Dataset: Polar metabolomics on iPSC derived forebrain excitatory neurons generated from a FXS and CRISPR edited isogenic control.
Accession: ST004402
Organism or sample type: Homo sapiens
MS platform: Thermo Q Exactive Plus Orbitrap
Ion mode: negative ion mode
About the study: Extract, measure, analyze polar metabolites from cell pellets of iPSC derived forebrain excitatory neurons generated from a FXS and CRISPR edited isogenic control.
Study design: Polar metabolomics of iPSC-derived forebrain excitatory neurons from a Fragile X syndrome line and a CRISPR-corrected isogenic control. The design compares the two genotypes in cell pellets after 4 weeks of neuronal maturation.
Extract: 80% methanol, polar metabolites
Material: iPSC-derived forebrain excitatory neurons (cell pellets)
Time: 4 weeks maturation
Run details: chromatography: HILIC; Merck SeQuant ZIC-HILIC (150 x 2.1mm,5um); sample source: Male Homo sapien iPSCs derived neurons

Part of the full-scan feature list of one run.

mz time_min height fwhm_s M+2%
325.184 1.88 2.3e6 9 4
265.148 1.88 1.5e6 8 4
339.200 1.88 8.0e5 10 -
766.541 1.90 8.9e5 13 21
297.153 1.91 2.5e6 10 4
283.264 1.93 1.6e7 10 2
106.040 1.93 1.6e7 24 -
134.035 1.93 1.4e6 13 -
277.145 1.93 8.9e5 9 -
117.020 1.93 3.3e5 17 -
536.505 1.93 6.5e5 10 8
281.249 1.93 5.2e5 27 -
473.283 1.95 4.2e5 16 -
821.576 1.95 4.0e5 17 -
255.233 1.96 2.7e7 13 1
447.135 1.96 6.3e5 10 -
564.537 1.96 2.9e5 9 9
818.557 1.97 4.0e5 14 -
269.131 1.98 4.5e5 9 -
227.201 2.00 3.3e6 10 -
820.573 2.00 8.5e5 16 -
241.217 2.00 6.4e5 11 -
792.540 2.00 5.4e5 14 -
297.244 2.00 3.9e5 13 -
374.245 2.00 5.1e6 9 3
236.096 2.02 3.6e6 7 5
248.080 2.02 1.3e6 11 -
269.212 2.02 5.3e5 11 -
794.555 2.02 4.6e5 23 -
293.176 2.05 2.7e6 9 2
199.170 2.05 1.5e6 10 -
213.186 2.05 3.8e5 10 -
205.159 2.05 3.4e5 23 -
241.072 2.05 3.4e5 10 -
269.140 2.07 7.4e5 9 -
271.228 2.07 4.7e5 11 -
185.154 2.07 4.0e5 9 -
237.149 2.07 3.8e5 10 -
530.326 2.07 2.9e5 10 -
249.149 2.07 4.4e5 10 -
134.035 2.09 1.2e6 7 -
528.310 2.09 1.0e6 10 -
937.267 2.12 3.7e6 9 13
134.046 2.12 9.4e5 16 -
171.138 2.12 8.2e5 10 -
174.980 2.12 3.3e5 10 -
468.129 2.12 1.5e8 10 3
500.279 2.12 1.3e6 10 -
253.144 2.14 1.2e6 10 -
209.154 2.14 9.1e5 9 -
157.122 2.16 1.9e6 11 -
501.282 2.16 3.7e5 10 -
221.082 2.21 4.5e5 7 -
87.044 2.23 6.0e5 55 -
93.033 2.23 5.5e5 85 -
143.107 2.23 5.1e5 11 -
106.040 2.33 1.3e7 14 -
199.115 2.33 7.3e5 10 -
242.176 2.35 9.9e5 7 -
307.134 2.40 3.2e5 6 -
398.087 2.43 4.9e6 6 -
207.012 2.43 3.0e5 7 -
129.055 2.50 4.9e6 7 -
213.963 2.50 1.4e6 10 9
171.102 2.50 3.4e5 13 -
556.234 2.50 3.2e5 6 -
149.060 2.50 2.8e5 7 -
122.897 2.52 8.9e5 6 -
283.119 2.52 5.7e5 7 -
486.140 2.53 3.5e5 6 -
135.044 2.55 6.6e6 23 -
160.896 2.57 7.1e6 14 97
164.890 2.57 2.4e6 13 -
224.894 2.57 5.4e5 14 -
222.897 2.57 5.3e5 14 -
116.906 2.59 2.5e7 14 100
120.900 2.59 8.4e6 14 11
136.047 2.59 6.3e5 22 -
166.887 2.59 2.8e5 13 -
171.011 2.62 4.4e5 17 -
398.087 2.67 5.3e6 46 -
149.000 2.69 8.2e5 12 -
180.033 2.71 6.9e5 19 -
204.088 2.76 8.7e5 39 -
140.950 2.76 4.4e5 14 -
131.035 2.79 2.1e6 102 -
91.029 2.79 1.7e6 33 -
148.051 2.79 1.4e6 75 -
121.051 2.79 1.4e6 36 -
90.008 2.79 9.5e5 111 -
147.067 2.79 9.5e5 133 -
136.050 2.79 9.3e5 53 -
81.044 2.79 7.3e5 169 -
142.948 2.79 3.1e5 14 -
76.003 2.79 3.0e5 23 -
166.053 2.81 1.0e6 9 -
194.104 3.00 3.0e5 17 -
98.948 3.03 8.3e5 9 -
222.099 3.03 3.8e5 18 -
100.945 3.03 3.1e5 7 -
82.028 3.05 9.6e5 39 -
135.011 3.17 3.8e5 7 -
166.053 3.20 1.0e6 6 -
86.939 3.20 6.1e5 6 -
121.028 3.22 2.8e6 20 -
135.011 3.25 4.7e5 10 -
86.939 3.27 2.1e6 6 -
126.930 3.27 2.9e5 9 -
353.049 3.29 2.5e6 14 4
94.979 3.29 7.0e5 10 -
190.054 3.29 3.0e5 32 -
126.935 3.32 5.3e7 10 67
82.945 3.32 2.0e7 6 81
106.040 3.32 1.7e7 30 -
92.024 3.32 1.2e6 10 -
136.050 3.32 1.1e6 9 -
123.055 3.32 8.0e5 12 -
82.040 3.32 7.8e5 7 -
107.035 3.34 8.9e6 188 -
130.929 3.34 6.0e6 14 -
83.024 3.34 3.5e6 10 -
109.039 3.34 3.3e6 51 -
86.939 3.34 2.8e6 7 -
131.035 3.34 2.4e6 6 -
91.029 3.34 2.1e6 4 -
121.051 3.34 1.6e6 27 -
134.035 3.34 1.6e6 53 -
82.028 3.34 1.4e6 7 -
117.020 3.34 2.9e5 9 -
82.945 3.37 2.4e7 9 68
126.940 3.37 3.2e5 14 -
130.086 3.44 4.1e5 32 -
136.050 3.49 7.5e5 7 -
105.045 3.51 9.7e5 123 -
106.040 3.53 1.2e7 9 -
123.055 3.53 6.6e5 17 -
129.055 3.56 4.8e5 28 -
166.053 3.63 1.2e6 23 -
106.040 3.65 1.2e7 7 -
166.053 3.70 1.1e6 4 -
83.024 3.80 2.8e6 65 -
91.029 3.80 1.8e6 67 -
134.035 3.80 1.2e6 45 -
136.051 3.80 9.3e5 114 -
137.035 3.80 8.2e5 25 -
123.055 3.80 7.2e5 26 -
133.991 3.82 7.1e5 14 -
168.066 3.87 7.8e5 17 -
107.035 3.97 6.1e6 9 -
106.040 4.09 1.2e7 32 -
94.979 4.14 8.2e5 54 -
166.053 4.16 1.1e6 28 -
116.070 4.26 3.1e5 29 -
166.053 4.36 1.2e6 7 -
220.101 4.38 4.2e5 20 -
92.974 4.43 1.4e7 12 39
110.975 4.48 9.0e5 13 -
114.055 4.52 1.5e6 26 -
134.046 4.52 3.5e5 13 -
75.007 4.55 8.3e5 40 -
107.035 4.60 6.1e6 52 -
83.024 4.60 2.0e6 58 -
91.029 4.60 1.4e6 25 -
134.035 4.60 1.0e6 56 -
123.055 4.60 5.8e5 45 -
99.019 4.60 4.0e5 58 -
218.103 4.62 1.2e7 25 1
437.214 4.62 3.6e5 14 4
166.053 4.72 1.0e6 13 -
82.953 4.74 9.3e5 14 -
84.950 4.74 3.6e5 14 -
164.071 4.98 2.7e7 14 -
94.989 4.98 1.7e6 16 -
147.044 4.98 1.2e6 14 -
237.124 4.98 9.2e5 26 1
121.051 5.00 1.4e6 100 -
91.029 5.00 1.3e6 14 -
148.051 5.00 1.2e6 36 -
351.133 5.00 5.7e5 18 -
123.055 5.00 5.6e5 45 -
169.097 5.00 3.4e5 37 -
106.040 5.10 7.6e6 30 -
166.053 5.10 1.0e6 20 -
206.049 5.10 2.8e5 17 -
93.033 5.15 5.2e5 140 -
89.023 5.17 3.3e6 6 -
160.061 5.20 5.4e5 14 -
134.046 5.24 3.6e5 48 -
94.979 5.27 1.4e6 91 -
166.053 5.27 1.1e6 30 -
89.023 5.29 8.4e6 7 -
89.023 5.34 8.6e6 4 -
89.023 5.41 7.1e6 6 -
146.965 5.44 2.0e6 12 -
93.033 5.46 4.7e5 13 -
209.949 5.49 5.3e5 7 16
134.035 5.51 5.8e5 7 -
322.069 5.51 4.0e5 7 4
106.040 5.58 9.8e6 9 -
107.035 5.58 5.4e6 47 -
134.035 5.58 9.6e5 6 -
121.051 5.58 9.5e5 14 -
75.007 5.58 3.6e5 7 -
152.082 5.58 2.9e5 23 -
134.071 5.58 2.9e5 34 -
131.090 5.63 5.5e5 14 -
196.072 5.65 2.5e7 20 -
154.061 5.65 6.6e5 23 -
110.071 5.65 5.1e5 23 -
122.975 5.65 4.8e5 7 -
80.964 5.68 3.3e5 6 -
109.039 5.70 1.1e6 7 -
134.035 5.70 6.8e5 8 -
90.008 5.70 6.6e5 7 -
79.955 5.72 5.4e5 16 -
477.185 5.73 3.2e5 17 -
434.172 5.75 6.6e6 17 4
475.190 5.75 4.0e6 18 -
237.091 5.75 1.1e8 16 4
91.029 5.77 1.1e6 6 -
122.975 5.77 7.3e5 7 -
130.040 5.77 7.1e5 8 -
81.044 5.77 5.6e5 8 -
476.194 5.77 7.3e5 18 -
128.034 5.79 4.5e6 18 -
122.035 5.79 7.4e5 56 -
238.089 5.79 6.6e5 14 -
93.033 5.79 5.5e5 43 -
259.073 5.79 4.9e5 28 -
75.007 5.79 4.0e5 14 -
94.003 5.79 3.6e5 6 -
134.046 5.79 3.2e5 20 -
130.086 5.82 3.8e7 17 1
89.023 5.84 8.5e5 4 -
107.024 5.87 3.4e5 6 -
89.023 5.91 7.7e5 39 -
109.039 5.94 1.7e6 61 -
120.056 5.94 7.1e5 6 -
92.024 5.94 6.6e5 33 -
148.043 5.96 6.6e5 14 -
122.975 5.96 6.5e5 65 -
118.050 5.96 3.4e5 17 -
497.173 5.98 2.0e6 14 8
411.057 5.99 2.9e5 9 8
203.082 6.01 4.8e6 16 -
91.029 6.03 9.2e5 13 -
322.069 6.03 4.6e5 7 6
74.023 6.08 3.1e5 33 -
146.045 6.13 3.6e6 16 -
416.098 6.13 1.2e6 19 -
116.034 6.13 4.3e5 16 -
106.040 6.22 7.0e6 7 -
91.029 6.22 9.0e5 19 -
120.056 6.25 7.8e5 84 -
204.089 6.25 6.1e5 55 -
90.008 6.25 5.8e5 40 -
93.008 6.25 3.7e5 29 -
106.040 6.32 6.4e6 16 -
166.053 6.37 1.1e6 23 -
126.935 6.39 4.4e5 58 -
81.044 6.56 6.8e5 35 -
255.133 6.61 3.1e5 13 -
116.070 6.66 2.2e7 16 -
106.040 6.68 6.8e6 6 -
145.051 6.68 1.8e6 62 -
91.029 6.68 1.0e6 47 -
121.051 6.68 9.3e5 33 -
92.024 6.68 6.7e5 30 -
107.024 6.68 3.8e5 89 -
131.035 6.71 1.3e6 52 -
89.023 6.73 5.1e5 20 -
166.053 6.76 9.0e5 14 -
94.979 6.85 2.6e6 104 -
76.969 6.87 7.2e5 97 -
172.957 6.87 5.3e5 71 -
169.097 6.90 3.9e5 47 -
114.055 6.92 3.5e7 14 -
237.124 6.92 7.5e5 81 -
180.066 6.97 3.9e6 14 -
202.048 6.99 4.2e5 17 -
216.099 7.04 2.2e6 19 -
93.033 7.04 4.8e5 53 -
170.996 7.07 7.3e5 22 -
90.008 7.07 6.8e5 56 -
107.035 7.09 4.3e6 92 -
109.039 7.09 1.7e6 30 -
83.024 7.09 1.1e6 33 -
121.051 7.09 9.2e5 14 -
148.051 7.09 7.9e5 26 -
130.040 7.09 7.6e5 86 -
122.035 7.09 7.5e5 16 -
133.051 7.09 7.3e5 96 -
92.024 7.09 6.7e5 26 -
166.053 7.21 9.0e5 32 -
105.045 7.21 4.1e5 26 -
93.033 7.31 4.4e5 6 -
83.024 7.35 7.4e5 30 -
91.029 7.35 5.7e5 6 -
197.807 7.45 1.5e7 6 -
195.810 7.45 1.2e7 6 -
160.841 7.45 9.6e6 6 -
162.838 7.45 9.3e6 6 -
199.804 7.45 7.2e6 6 -
201.801 7.45 1.5e6 6 -
132.867 7.45 5.0e5 42 -
257.819 7.45 4.4e5 2 -
255.822 7.45 4.3e5 3 -
237.091 7.45 4.0e5 3 -
226.996 7.48 4.7e5 16 40
215.032 7.50 6.9e5 14 35
80.915 7.52 7.1e5 14 -
135.029 7.55 4.0e6 10 -
163.024 7.55 8.4e5 10 -
78.918 7.55 6.3e5 14 -
103.002 7.55 4.4e5 10 -
293.176 7.55 3.3e5 13 2
328.169 7.55 2.8e5 12 33
208.934 7.57 1.9e6 13 -
210.931 7.57 8.5e5 10 -
245.043 7.57 6.2e5 9 -
164.038 7.57 3.2e5 22 -
286.912 7.60 9.4e5 14 -
312.909 7.60 4.3e5 11 38
288.909 7.60 4.0e5 13 -
138.874 7.60 3.7e5 12 -
136.876 7.60 3.5e5 12 -
293.055 7.60 3.2e5 7 40
377.086 7.60 3.1e5 15 39
122.071 7.62 1.0e6 12 -
80.964 7.62 9.2e5 16 -
166.061 7.62 4.1e5 12 -
169.097 7.62 3.8e5 23 -
292.104 7.62 9.2e5 10 4
92.927 7.64 2.7e6 22 -
130.888 7.64 2.4e6 7 -
232.924 7.64 1.2e6 22 -
96.921 7.64 3.5e5 22 -
280.104 7.65 3.4e5 16 -
78.958 7.67 6.2e5 20 -
285.046 7.67 5.8e5 22 -
198.954 7.67 3.4e5 23 -
181.071 7.69 1.1e6 23 -
218.051 7.69 3.6e5 23 -
146.866 7.79 8.4e5 15 -
246.057 7.81 4.5e5 20 -
148.863 7.81 3.1e5 16 -
96.968 7.84 3.7e6 22 -
130.888 7.84 3.5e6 12 42
128.891 7.84 3.1e6 16 -
94.924 7.84 2.1e6 22 -
98.966 7.84 1.1e6 25 -
144.869 7.84 8.4e5 16 -
117.018 7.84 7.5e5 13 -
162.841 7.86 2.0e6 20 -
164.839 7.86 1.9e6 20 -
128.034 7.86 1.9e6 16 -
126.935 7.86 1.0e6 29 -
166.834 7.86 8.3e5 19 -
128.932 7.86 7.6e5 27 -
75.007 7.86 6.3e5 45 -
82.945 7.86 4.3e5 26 -
167.833 7.86 3.6e5 26 -
84.942 7.86 3.2e5 22 -
290.088 7.86 3.2e5 13 -
168.831 7.86 2.9e5 20 -
217.048 7.89 5.8e6 23 -
219.045 7.89 2.0e6 23 4
208.934 7.89 1.8e6 6 -
165.836 7.89 1.1e6 28 -
163.839 7.89 1.1e6 29 -
89.023 7.89 7.2e5 104 -
210.931 7.89 6.7e5 7 -
211.973 7.89 3.1e5 6 -
308.099 7.91 1.3e6 7 3
130.086 7.91 1.1e6 15 -
237.124 7.91 6.9e5 43 -
275.054 7.91 2.8e5 7 34
215.032 7.93 1.4e7 12 35
142.050 7.93 1.0e6 26 -
134.894 7.93 4.8e5 14 -
246.922 7.93 4.6e5 9 -
248.919 7.93 3.1e5 9 -
192.066 7.93 3.1e5 26 -
116.906 7.93 2.8e5 143 -
226.996 7.96 6.1e5 12 33
197.807 7.96 4.1e5 10 -
176.009 7.98 7.3e5 14 -
88.039 8.03 2.9e5 6 -
118.050 8.05 2.1e7 20 -
195.050 8.05 4.7e6 16 1
74.023 8.05 2.0e6 19 -
72.008 8.05 3.4e5 19 -
259.091 8.08 1.0e6 10 1
165.040 8.10 4.5e5 17 -
298.114 8.11 1.6e6 16 -
88.039 8.13 2.3e6 6 -
131.035 8.13 9.0e5 22 -
83.024 8.13 8.7e5 27 -
91.029 8.13 6.6e5 27 -
118.040 8.13 6.5e5 13 -
